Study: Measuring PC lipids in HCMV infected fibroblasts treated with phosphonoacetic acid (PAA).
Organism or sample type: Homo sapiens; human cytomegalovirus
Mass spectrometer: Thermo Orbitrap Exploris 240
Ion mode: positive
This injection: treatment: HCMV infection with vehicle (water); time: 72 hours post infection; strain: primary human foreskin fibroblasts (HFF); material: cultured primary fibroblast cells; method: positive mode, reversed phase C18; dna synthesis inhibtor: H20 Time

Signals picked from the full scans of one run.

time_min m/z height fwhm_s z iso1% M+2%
3.49 300.2896 7.1e4 51 - - -
3.72 513.8424 4.3e5 5 - - -
3.72 485.8112 2.4e5 3 - - -
3.94 389.1115 1.6e5 24 - - -
3.96 441.3338 8.9e4 52 - - -
3.96 417.1427 8.2e4 25 - - -
4.01 494.3240 4.9e5 50 - - -
4.15 495.3275 1.5e5 48 - - -
4.17 302.3053 6.0e4 33 - - -
4.20 581.3085 6.0e4 12 - - -
4.24 361.2738 1.1e5 19 - - -
4.24 642.2821 7.1e4 13 - - -
4.24 537.3450 6.8e4 21 - - -
4.25 526.2927 3.2e5 24 1 38 -
4.25 572.2038 1.6e5 15 1 33 22
4.27 482.3239 9.0e4 23 - - -
4.27 524.2980 9.0e4 28 1 39 -
4.27 525.2782 7.3e4 17 - - -
4.28 568.3395 7.4e4 18 - - -
4.30 478.2929 7.8e4 16 - - -
4.32 508.3396 1.4e5 20 1 30 -
4.32 311.1792 1.3e5 16 - - -
4.32 546.2564 1.2e5 19 1 36 -
4.33 524.2746 2.1e5 25 - - -
4.33 520.3398 2.0e5 27 1 37 -
4.38 572.3343 7.2e4 18 - - -
4.40 416.2948 8.0e4 13 - - -
4.41 316.1776 3.9e5 14 - - -
4.43 337.1562 7.6e4 11 - - -
4.45 530.2876 1.4e5 18 1 38 -
4.45 512.4153 1.0e5 44 - - -
4.45 375.2512 6.5e4 8 - - -
4.46 297.0824 2.4e5 33 - - -
4.46 678.2126 1.1e5 12 - - -
4.48 528.3084 4.3e5 20 1 32 -
4.48 572.2722 8.3e4 12 - - -
4.49 281.0510 1.9e5 38 - - -
4.49 374.2478 9.8e4 12 - - -
4.49 388.2637 7.6e4 12 - - -
4.51 228.2322 2.2e5 26 1 17 -
